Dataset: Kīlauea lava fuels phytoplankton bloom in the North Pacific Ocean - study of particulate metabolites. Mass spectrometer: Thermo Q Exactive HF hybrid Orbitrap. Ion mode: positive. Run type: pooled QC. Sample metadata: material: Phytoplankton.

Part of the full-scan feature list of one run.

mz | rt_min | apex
180.1595 | 3.00 | 1.3e5
252.1166 | 3.00 | 4.1e4
141.0544 | 3.00 | 3.8e4
207.0590 | 3.01 | 5.8e4
325.1760 | 3.01 | 1.9e5
123.0555 | 3.01 | 3.6e4
284.8699 | 3.02 | 3.1e4
127.0392 | 3.02 | 3.1e4
245.0955 | 3.04 | 5.4e4
416.2130 | 3.04 | 5.1e4
99.0142 | 3.07 | 9.5e4
197.0974 | 3.07 | 1.3e5
275.0643 | 3.07 | 4.0e4
149.0962 | 3.07 | 3.6e4
218.0727 | 3.08 | 2.3e5
151.0886 | 3.08 | 8.6e4
167.0704 | 3.08 | 4.0e4
178.0801 | 3.09 | 7.3e4
149.0790 | 3.09 | 5.4e4
158.5490 | 3.09 | 3.6e4
186.1491 | 3.09 | 3.1e4
189.0598 | 3.10 | 4.3e4
241.1491 | 3.10 | 4.1e4
197.0936 | 3.11 | 4.5e4
185.1176 | 3.11 | 3.4e4
245.9155 | 3.12 | 4.0e4
99.0142 | 3.14 | 7.0e4
271.9167 | 3.14 | 3.1e4
222.0984 | 3.14 | 5.3e4
111.5221 | 3.14 | 4.6e4
99.0142 | 3.17 | 7.7e4
154.9670 | 3.17 | 4.1e4
109.0421 | 3.17 | 3.2e4
176.0135 | 3.19 | 3.0e5
439.1018 | 3.19 | 1.1e5
148.0186 | 3.19 | 4.8e5
288.9195 | 3.22 | 3.2e4
243.2068 | 3.23 | 1.4e5
213.9241 | 3.24 | 1.0e5
273.9549 | 3.24 | 3.5e4
130.1228 | 3.24 | 3.2e4
315.0956 | 3.25 | 3.1e4
99.0142 | 3.26 | 7.7e4
393.1534 | 3.28 | 6.3e4
127.9825 | 3.28 | 3.5e4
274.1220 | 3.28 | 3.1e4
213.9277 | 3.28 | 8.8e4
111.5221 | 3.28 | 4.8e4
204.1230 | 3.28 | 3.9e4
110.5222 | 3.29 | 1.9e5
334.1400 | 3.29 | 4.2e4
302.9143 | 3.30 | 3.6e4
298.0422 | 3.30 | 3.4e4
133.1013 | 3.30 | 3.1e4
195.1380 | 3.31 | 3.7e4
214.9013 | 3.32 | 5.5e4
111.0441 | 3.33 | 4.4e4
220.9342 | 3.35 | 4.6e4
207.9853 | 3.35 | 3.7e4
94.5458 | 3.36 | 1.2e5
90.5075 | 3.36 | 3.4e4
124.0698 | 3.37 | 3.2e4
214.2521 | 3.38 | 7.7e4
111.0557 | 3.38 | 3.3e4
273.1266 | 3.39 | 6.4e4
185.1175 | 3.41 | 5.2e4
111.5222 | 3.44 | 4.9e4
418.5528 | 3.44 | 3.1e4
211.9842 | 3.45 | 3.2e4
324.1919 | 3.46 | 3.1e4
116.0022 | 3.47 | 3.8e5
416.2281 | 3.49 | 3.6e4
140.9956 | 3.49 | 3.1e4
271.9167 | 3.50 | 3.5e4
99.0142 | 3.51 | 7.0e4
418.5528 | 3.52 | 4.2e4
127.9825 | 3.53 | 3.1e4
111.5379 | 3.55 | 3.2e4
214.2517 | 3.55 | 4.5e4
231.8749 | 3.55 | 3.1e4
99.0142 | 3.56 | 6.9e4
115.9644 | 3.57 | 1.4e5
163.0390 | 3.57 | 1.4e5
273.1675 | 3.58 | 7.8e4
251.1856 | 3.58 | 7.1e4
213.2826 | 3.58 | 5.4e4
234.9929 | 3.61 | 6.4e4
105.0339 | 3.61 | 4.4e4
234.0340 | 3.62 | 7.1e4
262.9876 | 3.62 | 6.5e4
259.0166 | 3.62 | 6.4e4
227.0663 | 3.62 | 5.7e4
226.0456 | 3.62 | 4.8e4
254.0703 | 3.62 | 4.3e4
175.0965 | 3.62 | 3.4e4
276.0192 | 3.62 | 3.3e4
249.0616 | 3.62 | 3.1e4
243.0442 | 3.63 | 1.6e5
433.0298 | 3.63 | 1.0e5
460.3121 | 3.63 | 9.8e4
